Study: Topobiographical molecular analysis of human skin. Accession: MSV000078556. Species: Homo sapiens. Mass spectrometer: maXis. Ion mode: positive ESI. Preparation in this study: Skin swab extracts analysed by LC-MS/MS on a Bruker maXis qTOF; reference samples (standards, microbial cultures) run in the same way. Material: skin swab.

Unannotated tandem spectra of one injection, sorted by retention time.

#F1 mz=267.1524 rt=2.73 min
MAJOR (over 30%): 267.1555
MODERATE (10 to 30%): 265.1024, 265.1418
MINOR (up to 10%): 115.0539, 116.0585, 128.0632, 135.0420, 145.0645, 146.0659, 147.0794, 153.0583, 157.0981, 167.0721, 173.0595, 175.0377, 179.1036, 196.9799, 203.0714, 205.0826, 207.0647, 215.0255, 217.0851, 223.1250, 225.0768, 231.1019, 249.1123, 249.1434, 253.1073

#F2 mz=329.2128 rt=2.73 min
MAJOR (over 30%): 149.0589, 329.2171
MODERATE (10 to 30%): 105.0327, 115.0811, 119.0475, 127.1148, 137.0558, 147.0794, 155.1038, 158.0897, 163.0741, 207.0657, 287.1305, 294.1795, 295.1273, 311.1241, 311.1925, 312.1924, 327.1745
MINOR (up to 10%): 125.0590, 143.0852, 152.0585, 158.0672, 166.0754, 175.1200, 221.1072, 276.2090, 302.0851

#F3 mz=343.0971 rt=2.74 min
MAJOR (over 30%): 105.0333, 163.0744, 181.0487
MODERATE (10 to 30%): 164.0774, 325.0892, 341.2000
MINOR (up to 10%): 97.0307, 106.0371, 108.0223, 111.0791, 123.0459, 131.0791, 135.0466, 149.0584, 155.1067, 157.0665, 182.0509, 195.0981, 199.0609, 213.1682, 218.0697, 231.1338, 235.0524, 279.1539, 289.1784, 293.0825, 293.1438, 324.7878

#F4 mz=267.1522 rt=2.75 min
MAJOR (over 30%): 267.1559
MODERATE (10 to 30%): 265.1386
MINOR (up to 10%): 95.0493, 111.0435, 116.0557, 127.0544, 135.0767, 141.0904, 145.0612, 160.0682, 173.0588, 174.0621, 191.1042, 192.1099, 198.0514, 202.0572, 203.0654, 205.0846, 205.1197, 207.0628, 209.1165, 217.0855, 221.1102, 231.1322, 249.1108, 249.1436, 251.1641, 265.1065

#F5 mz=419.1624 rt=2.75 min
MAJOR (over 30%): 167.0685, 205.0847, 217.0867, 330.1086
MODERATE (10 to 30%): 117.0701, 127.0544, 128.0558, 145.0654, 155.0567, 156.0573, 163.0374, 173.0606, 235.0963, 247.0952, 265.1059, 293.0763, 331.1149, 351.1148, 383.1479, 401.1561, 417.1570
MINOR (up to 10%): 115.0520, 129.0716, 147.0832, 195.0749, 207.0946, 210.0654, 218.0897

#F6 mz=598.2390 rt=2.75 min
MAJOR (over 30%): 205.0859, 235.0968, 265.1062, 337.1062
MODERATE (10 to 30%): 157.0640, 167.0700, 173.0596, 181.0523, 190.0659, 193.0885, 217.0881, 233.0804, 236.0894, 249.1090, 251.0765, 257.0583, 267.1550, 281.1476, 285.1279, 338.0980, 343.1010, 368.1222, 374.0861, 387.1336, 401.1621, 416.1353, 418.1672, 435.1605

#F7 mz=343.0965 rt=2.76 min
MAJOR (over 30%): 105.0334, 163.0751, 181.0480
MODERATE (10 to 30%): 164.0775, 325.0885
MINOR (up to 10%): 97.0268, 106.0326, 120.0584, 137.0246, 140.0461, 146.0373, 155.0664, 171.9887, 182.0534, 185.1128, 191.1089, 199.0587, 221.0440, 224.0467, 242.0938, 249.0883, 251.1226, 254.1277, 307.1982, 325.1930, 326.0988, 327.0840, 341.1924

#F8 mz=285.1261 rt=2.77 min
MAJOR (over 30%): 91.0547, 103.0739, 112.0830, 123.0414, 123.1143, 135.1160, 137.0223, 141.0874, 141.1630, 152.1570, 157.9998, 164.0748, 164.1512, 165.0746, 165.0950, 167.0499, 182.1037, 187.1689, 191.1913, 200.1119, 215.0650, 225.1154, 229.1312, 231.1445, 239.0317, 251.1271, 265.1387, 283.1493

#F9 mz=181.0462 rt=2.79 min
MAJOR (over 30%): 181.0490
MODERATE (10 to 30%): 107.0703, 153.0546, 161.0598, 163.1329, 179.0686
MINOR (up to 10%): 89.0586, 95.0454, 97.0660, 97.9692, 108.0171, 110.0359, 119.0411, 119.0563, 120.0541, 125.0610, 126.0434, 135.0397, 138.0320, 141.0556, 147.0425, 148.0490, 153.0191, 160.0635, 162.0590, 167.0627, 171.0630, 172.0677

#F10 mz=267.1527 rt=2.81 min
MAJOR (over 30%): 267.1556
MODERATE (10 to 30%): 249.1106
MINOR (up to 10%): 97.1033, 102.0423, 107.0505, 115.0538, 116.0620, 127.0544, 128.0617, 129.0643, 135.0697, 150.0723, 158.9985, 173.0597, 187.0782, 188.0777, 190.0645, 205.0859, 206.0902, 217.0852, 221.1516, 224.0675, 235.0952, 240.0903, 247.0529, 249.1471, 250.1153, 265.1473

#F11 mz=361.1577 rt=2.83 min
MAJOR (over 30%): 105.0331, 163.0747, 181.0836
MODERATE (10 to 30%): 121.0633, 129.0673, 137.0607, 153.0505, 164.0772, 167.0721, 181.0604, 194.0749, 207.1045, 247.0770, 254.0932, 285.1107, 311.1238, 318.1443, 343.1540
MINOR (up to 10%): 131.0551, 165.0780, 184.0837, 207.0866, 231.1006, 257.1136, 295.1363, 316.1242, 317.1338, 319.1144

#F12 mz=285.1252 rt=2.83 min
MAJOR (over 30%): 95.0493, 147.0771, 157.0536, 160.0733, 169.0858, 177.0339, 183.0975, 185.1101, 193.1205, 200.1429, 203.1042, 205.1437, 208.1044, 210.0593, 210.0945, 214.1273, 219.1352, 222.0810, 223.0806, 223.1297, 227.0684, 233.1123, 243.2335, 251.0880, 253.1462, 257.0997, 265.1337, 283.1540

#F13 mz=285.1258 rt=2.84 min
MAJOR (over 30%): 285.1277
MODERATE (10 to 30%): 109.0995, 163.1472, 165.0925, 192.0445, 213.1451, 219.0810, 249.1511, 268.1601
MINOR (up to 10%): 101.0611, 111.0813, 115.0747, 125.0900, 129.0680, 139.1459, 145.1042, 152.1129, 173.1012, 175.0765, 181.0599, 209.1104, 209.1554, 211.1037, 251.1209, 261.0968, 265.1052, 265.2574, 282.2888

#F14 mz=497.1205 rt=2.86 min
MAJOR (over 30%): 181.0487
MODERATE (10 to 30%): 199.0610, 325.0901, 337.1028, 343.1006
MINOR (up to 10%): 108.0513, 127.0387, 138.0313, 143.1066, 146.0013, 151.0408, 153.0536, 155.0663, 175.0659, 182.0536, 185.1117, 187.1443, 195.1065, 209.0806, 212.1361, 214.0175, 267.1514, 283.0802, 326.0916, 338.1044, 344.1058, 468.6724, 495.1788

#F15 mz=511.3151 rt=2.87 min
MAJOR (over 30%): 267.1558
MODERATE (10 to 30%): 143.1161, 268.1607
MINOR (up to 10%): 138.0319, 165.0917, 171.0617, 171.1126, 178.0882, 181.0479, 197.0795, 248.0945, 249.1449, 255.1556, 266.8853, 269.1579, 271.0926, 285.1332, 297.1111, 301.0961, 326.0898, 327.0995, 343.1018, 344.1070, 347.1710, 357.2451, 365.1865, 455.9127, 469.2192

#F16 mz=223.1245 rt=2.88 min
MAJOR (over 30%): 163.1319, 223.1281
MODERATE (10 to 30%): 164.1331, 193.0817, 203.0998, 205.0851, 207.0994, 207.1367, 214.1202, 221.1128
MINOR (up to 10%): 107.0672, 112.9687, 114.9467, 128.0580, 135.0743, 145.0635, 169.0627, 173.0582, 179.1484, 185.1110, 189.1460, 200.0584, 202.0261, 207.0627, 209.0752, 211.0718, 215.1145, 221.0707

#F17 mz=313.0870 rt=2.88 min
MAJOR (over 30%): 149.0594
MODERATE (10 to 30%): 105.0335, 151.0376, 311.1494
MINOR (up to 10%): 93.0671, 95.0900, 99.0425, 106.0350, 119.0541, 150.0667, 150.1015, 157.1013, 182.1090, 201.1284, 211.0776, 211.1729, 219.1026, 232.1051, 241.0986, 250.1750, 251.0595, 255.1587, 260.0825, 271.2600, 280.1050, 293.1187, 293.1472, 311.1853

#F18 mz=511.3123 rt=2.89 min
MAJOR (over 30%): 181.0486, 267.1570
MODERATE (10 to 30%): 144.1192, 153.0561, 163.0703, 268.1567, 325.0925, 343.1029, 347.1736
MINOR (up to 10%): 113.0237, 176.1092, 177.0537, 177.0920, 183.0669, 191.0731, 199.0598, 210.0728, 220.1061, 234.1510, 266.1031, 271.0948, 341.1445, 348.1177, 351.1803, 384.1701, 463.2349, 503.1978, 508.2231

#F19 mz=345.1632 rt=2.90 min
MAJOR (over 30%): 105.0328, 137.0587, 163.0746, 185.1127
MODERATE (10 to 30%): 138.0611, 181.0488
MINOR (up to 10%): 94.0415, 103.0494, 122.0337, 123.0371, 129.0740, 131.0491, 133.0645, 135.0813, 137.0083, 149.0579, 151.0748, 164.0804, 165.0836, 186.1196, 199.0586, 203.1087, 209.1279, 263.1029, 279.1111, 296.1378, 309.1650, 325.0915

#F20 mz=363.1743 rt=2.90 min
MAJOR (over 30%): 109.0663, 122.0347, 133.0633, 137.0576, 163.0751, 164.0771
MODERATE (10 to 30%): 97.0680, 101.0630, 105.0348, 115.0512, 138.0629, 141.0666, 141.0921, 151.0729, 157.0640, 190.0932, 203.1085, 215.0388, 225.1401, 227.1343, 231.0673, 232.0718, 243.1063, 249.1887, 295.1305, 310.2112, 327.1585, 329.1595

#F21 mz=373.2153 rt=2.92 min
MAJOR (over 30%): 133.1006, 137.0958, 185.1134, 191.1411, 193.1585, 209.1531, 211.1673
MODERATE (10 to 30%): 105.0686, 107.0856, 121.1003, 135.1139, 138.0989, 149.1354, 175.1467, 192.1463, 212.1713, 371.1464
MINOR (up to 10%): 109.0998, 115.0563, 119.0852, 122.0739, 134.1051, 179.0675, 211.0967, 221.1131, 290.1459, 319.1034, 335.1781

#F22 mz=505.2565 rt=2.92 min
MAJOR (over 30%): 211.1682
MODERATE (10 to 30%): 109.1012, 175.1468, 193.1569, 212.1735, 267.1543, 317.0655
MINOR (up to 10%): 107.0822, 120.0933, 135.1144, 136.1164, 151.1141, 151.1440, 153.1257, 154.0019, 209.1543, 210.1572, 213.1741, 267.2103, 279.1510, 316.0606, 325.0998, 337.0990, 371.0736, 373.2203, 374.2168, 399.1169, 488.2587

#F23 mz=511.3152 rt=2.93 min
MAJOR (over 30%): 267.1555
MODERATE (10 to 30%): 181.0469, 268.1591
MINOR (up to 10%): 137.0585, 139.0732, 141.1130, 165.0925, 166.0518, 167.0705, 185.1128, 227.1013, 241.1049, 241.1574, 247.0904, 265.1020, 265.1412, 267.2103, 285.1318, 299.1311, 301.0633, 301.0978, 319.0769, 321.1227, 323.1498, 327.0995, 505.6763, 508.2502, 509.2356

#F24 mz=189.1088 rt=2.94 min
MAJOR (over 30%): 125.0959
MODERATE (10 to 30%): 107.0857, 133.0999, 135.0763, 153.0879, 171.1006, 189.1103
MINOR (up to 10%): 93.0710, 97.1007, 98.1002, 101.9926, 102.0492, 103.0535, 104.9818, 105.9352, 109.1036, 123.0063, 127.0992, 129.0420, 139.1178, 143.1043, 154.9805, 156.1112, 159.0536, 160.0632, 164.0621, 173.1300, 175.0385

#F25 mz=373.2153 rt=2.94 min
MAJOR (over 30%): 133.1010, 137.0957, 191.1425, 193.1582, 209.1517, 211.1682
MODERATE (10 to 30%): 91.0534, 95.0862, 107.0851, 109.1012, 135.1152, 149.1323, 173.1300, 175.1516, 185.1138
MINOR (up to 10%): 105.0679, 107.0480, 115.0534, 119.0849, 134.1055, 135.0790, 138.0987, 139.1084, 177.0895, 192.1463, 210.1600, 212.1734, 229.0879

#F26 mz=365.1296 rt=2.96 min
MAJOR (over 30%): 95.0512, 128.0648, 130.0750, 148.0519, 149.0569, 179.0701, 193.0845, 195.0676, 201.0946, 208.0814, 218.1239, 236.1391, 249.1855, 257.0901, 266.1874, 278.1586, 291.1050, 303.2439, 309.1161, 313.1103, 331.1825, 363.2374
MODERATE (10 to 30%): 117.0882, 122.0797, 180.1050, 209.0461, 221.1545, 298.0935

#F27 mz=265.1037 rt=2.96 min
MAJOR (over 30%): 115.0536, 173.0583, 190.0615, 205.0857, 209.1164, 217.0861
MODERATE (10 to 30%): 105.0700, 123.0811, 125.0948, 130.0750, 131.0701, 135.0785, 135.1113, 139.0310, 147.0459, 156.0556, 173.0925, 174.0662, 177.0550, 191.1054, 203.0678, 206.0874, 210.1197, 218.0916, 231.1399, 249.1482, 263.1226, 265.1040

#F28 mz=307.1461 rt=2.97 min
MAJOR (over 30%): 307.1497
MODERATE (10 to 30%): 305.1387
MINOR (up to 10%): 98.0282, 116.9871, 123.0393, 146.0493, 165.0132, 166.0569, 170.1321, 179.0686, 183.0761, 188.0866, 201.0608, 203.0071, 204.0942, 209.1180, 229.1101, 229.1432, 231.1247, 235.1012, 247.0997, 261.1449, 267.1224, 269.0822, 271.1472, 287.1090, 289.1390, 291.0995

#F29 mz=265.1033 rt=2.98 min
MAJOR (over 30%): 145.0625, 155.0584, 173.0589, 190.0627, 203.0688, 205.0843, 209.1163, 217.0854, 249.1437, 263.1258
MODERATE (10 to 30%): 115.0540, 117.0704, 118.0748, 122.0379, 129.0696, 135.0789, 143.0923, 147.0424, 167.1023, 174.0644, 189.0913, 191.1067, 206.0903, 223.0976, 231.1354, 235.0957, 245.0675, 265.1066

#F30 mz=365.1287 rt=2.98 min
MAJOR (over 30%): 236.1396
MODERATE (10 to 30%): 109.0642, 112.0240, 115.0768, 120.0561, 121.0669, 124.0824, 149.0632, 162.0690, 167.0704, 184.1051, 187.0627, 189.1049, 197.1270, 207.0645, 207.1045, 208.0842, 214.0951, 218.1225, 234.1206, 243.0972, 263.1277, 265.1051, 279.1376, 305.2239, 341.6588, 348.1869, 363.1713

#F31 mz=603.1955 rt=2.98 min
MAJOR (over 30%): 197.0808, 415.1627, 603.2026
MODERATE (10 to 30%): 205.0838, 227.0577, 245.0683, 247.0729, 265.1043, 365.1317, 416.1679
MINOR (up to 10%): 105.0306, 121.0970, 149.1312, 151.0798, 190.0625, 201.0523, 207.0988, 209.0462, 263.0818, 263.1316, 265.1422, 273.0854, 291.1183, 319.1115, 401.1541, 451.1536, 507.4390, 537.2115

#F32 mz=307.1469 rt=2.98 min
MAJOR (over 30%): 307.1509
MODERATE (10 to 30%): 305.1370
MINOR (up to 10%): 99.0465, 105.0306, 111.0100, 111.0435, 142.0738, 152.0558, 159.0460, 177.1211, 181.0614, 181.1256, 187.0056, 191.0923, 199.0792, 201.0382, 205.1265, 211.0717, 213.1507, 214.0835, 223.1309, 234.1581, 235.1042, 237.0899, 255.1301, 261.1159, 275.1229, 298.1106

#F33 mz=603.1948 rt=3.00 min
MAJOR (over 30%): 145.0634, 167.0696, 173.0568, 190.0612, 205.0849, 217.0840, 227.0543, 235.0951, 245.0660, 261.1042, 263.0780, 265.1081, 331.1165, 365.1350, 401.1548, 415.1602, 600.1939, 600.6962, 601.1977
MODERATE (10 to 30%): 200.0471, 281.1374, 307.1581, 319.1064, 402.1629, 416.1605, 417.1753, 419.1689, 519.1684

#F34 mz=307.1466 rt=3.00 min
MAJOR (over 30%): 307.1508
MODERATE (10 to 30%): 305.1364
MINOR (up to 10%): 109.0621, 128.9888, 130.0636, 145.0490, 167.0729, 174.0703, 176.1566, 189.1186, 194.0443, 201.9921, 209.0495, 211.0882, 211.1237, 216.1012, 219.0631, 221.0864, 224.0108, 227.0592, 228.0669, 231.2063, 245.1346, 246.0818, 247.0765, 263.1022, 264.1057, 276.0932

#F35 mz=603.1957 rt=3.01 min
MAJOR (over 30%): 227.0589, 245.0698, 263.0801, 415.1629, 603.2031
MODERATE (10 to 30%): 123.0429, 145.0610, 189.0475, 191.0373, 209.0457, 264.0863, 265.1079, 265.1377, 307.1534, 365.1391, 416.1647
MINOR (up to 10%): 151.0431, 167.0677, 205.0826, 217.0872, 246.0724, 259.0926, 288.1848, 313.0925, 321.1327, 337.1030, 355.1325, 366.1468

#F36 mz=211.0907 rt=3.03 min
MAJOR (over 30%): 211.0914
MODERATE (10 to 30%): 95.0847, 105.0306, 107.0833, 109.0989, 123.0775, 135.1167, 149.0583, 153.0903, 167.0691, 193.1572, 209.0813, 209.1093, 209.1535
MINOR (up to 10%): 99.0428, 109.0671, 131.0814, 133.1029, 136.1189, 137.0948, 139.0732, 151.0408, 151.0652, 151.1106, 165.1623, 166.0671, 173.1299, 193.0830

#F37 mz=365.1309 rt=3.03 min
MAJOR (over 30%): 365.1353
MINOR (up to 10%): 105.0306, 107.0862, 109.0642, 129.1018, 157.1188, 164.0798, 166.0466, 175.1317, 175.1501, 181.0555, 208.0871, 217.0903, 243.0938, 245.0694, 250.1562, 263.1148, 266.1031, 269.1245, 273.1282, 285.0748, 285.2024, 307.1457, 309.2035, 310.1726, 311.1994, 363.1427, 363.1768

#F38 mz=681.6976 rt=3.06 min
MAJOR (over 30%): 337.1034, 365.1339
MODERATE (10 to 30%): 307.1496, 338.1078, 366.1383
MINOR (up to 10%): 143.1203, 212.1911, 228.1361, 259.0670, 266.1582, 309.1634, 311.1818, 319.1940, 321.0579, 335.1888, 353.1870, 365.1878, 367.1703, 381.1843, 395.1946, 401.1234, 405.2328, 484.7944, 489.7752, 500.7256, 663.3229, 670.8972, 673.1185

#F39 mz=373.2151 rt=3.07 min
MAJOR (over 30%): 211.1687
MODERATE (10 to 30%): 109.1017, 135.1153, 193.1588
MINOR (up to 10%): 91.0528, 95.0856, 105.0691, 107.0842, 109.0642, 110.1049, 119.0840, 123.1173, 128.9911, 131.0883, 133.1012, 137.0954, 138.1002, 149.0579, 149.1353, 150.0664, 165.1667, 175.1462, 178.9648, 194.1630, 212.1716, 224.0942, 319.1879, 371.1501

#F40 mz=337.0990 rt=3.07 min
MAJOR (over 30%): 337.1039
MODERATE (10 to 30%): 335.1822
MINOR (up to 10%): 109.1037, 127.1126, 133.0417, 135.0350, 136.0883, 141.0543, 145.0850, 150.0650, 153.0215, 163.0754, 165.0822, 171.0305, 171.0955, 175.0501, 175.1291, 176.0775, 178.0723, 195.0982, 197.0943, 215.1058, 221.0747, 225.1162, 243.1181, 253.1461, 258.2517, 279.1143

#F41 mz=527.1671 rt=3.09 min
MAJOR (over 30%): 181.0490
MODERATE (10 to 30%): 185.0806, 199.0595, 343.1012
MINOR (up to 10%): 123.0412, 125.0578, 138.0324, 140.0452, 145.0482, 153.0534, 154.0614, 171.0649, 182.0531, 183.0542, 184.0716, 186.0834, 200.0636, 265.1438, 275.0880, 283.0836, 284.1573, 293.0995, 325.0905, 326.0927, 331.1488, 332.1564, 344.1051, 365.1369

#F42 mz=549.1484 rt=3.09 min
MAJOR (over 30%): 549.1562
MODERATE (10 to 30%): 307.1501, 337.1006
MINOR (up to 10%): 121.1019, 129.0657, 137.0595, 186.1231, 194.0554, 195.1287, 201.0947, 207.0989, 265.1382, 271.1375, 282.2153, 301.0770, 305.1288, 309.1651, 310.0851, 345.1244, 390.2222, 444.1667, 485.2101, 511.5409, 526.0176, 526.9956, 529.2189, 546.6527, 547.0485

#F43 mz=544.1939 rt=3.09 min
MAJOR (over 30%): 181.0495, 185.0813
MODERATE (10 to 30%): 139.0427, 153.0543, 154.0639, 182.0528, 199.0590, 325.0933, 337.1070, 343.1026, 480.4817
MINOR (up to 10%): 125.0568, 137.0618, 181.1096, 183.0559, 185.1092, 193.1232, 225.1515, 283.1513, 291.1219, 311.1153, 344.1059, 367.1469, 412.9657, 475.1595, 498.4961, 507.4954, 527.1901

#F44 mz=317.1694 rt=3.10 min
MAJOR (over 30%): 105.0324, 107.0485, 149.0592
MODERATE (10 to 30%): 133.0643, 181.0465, 191.1080, 271.1964
MINOR (up to 10%): 99.0802, 103.0514, 105.0701, 132.0562, 134.0665, 141.0945, 150.0612, 166.0364, 177.0895, 179.1032, 187.1104, 190.0220, 191.0786, 210.1485, 220.1032, 221.1102, 244.1179, 245.1503, 279.1330, 283.1646, 315.2035

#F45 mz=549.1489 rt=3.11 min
MAJOR (over 30%): 337.1045, 549.1561
MODERATE (10 to 30%): 134.0453, 182.0526, 283.1512, 307.1483, 322.1561, 339.1086, 546.1402
MINOR (up to 10%): 116.9677, 117.0667, 151.0896, 152.1447, 161.0355, 167.0678, 175.0689, 211.0718, 213.0492, 215.0533, 251.0927, 270.1443, 301.1045, 453.9958, 456.7663, 464.1553, 527.1580, 536.4975, 547.2622

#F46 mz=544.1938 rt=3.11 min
MAJOR (over 30%): 181.0483, 337.1025, 343.1026
MODERATE (10 to 30%): 140.0458, 153.0571, 182.0493, 185.0786, 199.0608, 344.1052
MINOR (up to 10%): 110.0714, 142.0241, 142.0573, 149.9432, 167.0678, 173.0802, 177.0580, 238.0245, 244.0744, 246.0757, 283.1557, 285.1721, 297.1468, 307.1965, 321.9277, 324.1539, 345.2106, 349.1538, 493.2000

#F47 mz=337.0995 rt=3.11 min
MAJOR (over 30%): 337.1038
MODERATE (10 to 30%): 335.1824
MINOR (up to 10%): 135.0466, 139.0755, 141.0945, 146.9902, 150.0650, 153.0657, 155.0497, 161.9906, 167.1038, 179.0686, 181.0493, 183.0989, 191.1390, 194.0858, 195.1092, 211.1353, 214.1243, 250.0650, 254.1846, 274.1740, 277.1018, 283.1508, 284.0116, 284.0808, 301.2736, 335.1455

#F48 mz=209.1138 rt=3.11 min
MAJOR (over 30%): 105.0338, 149.0593
MODERATE (10 to 30%): 121.0625, 122.0687, 147.0395, 150.0635, 151.1202, 166.0517, 183.0653, 191.1077, 191.1445
MINOR (up to 10%): 107.0862, 109.0642, 121.1002, 124.0846, 129.0724, 145.1042, 151.0750, 153.0583, 165.0336, 165.0950, 167.0678, 168.0759, 181.0427, 181.1230, 189.0339, 193.0983, 193.1342

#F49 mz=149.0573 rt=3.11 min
MAJOR (over 30%): 105.0323, 149.0591
MINOR (up to 10%): 105.0693, 106.0346, 114.9638, 128.0445, 131.9296, 136.0233

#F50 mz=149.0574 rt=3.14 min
MAJOR (over 30%): 105.0332, 149.0593
MINOR (up to 10%): 78.0586, 104.0630, 106.0349, 107.0492, 108.0205, 109.0268, 121.0604, 122.0753, 126.1037, 137.0316

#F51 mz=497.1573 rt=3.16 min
MAJOR (over 30%): 151.0387, 313.0909
MODERATE (10 to 30%): 153.0547, 169.0487, 185.0804, 295.0825
MINOR (up to 10%): 108.0200, 125.0561, 134.0665, 139.0372, 141.0546, 152.0408, 170.0517, 182.0580, 186.0835, 197.0086, 209.0836, 211.0718, 286.1163, 296.0751, 298.1500, 303.0309, 314.0866, 315.1537, 353.0338, 389.1115, 403.1544, 414.1479
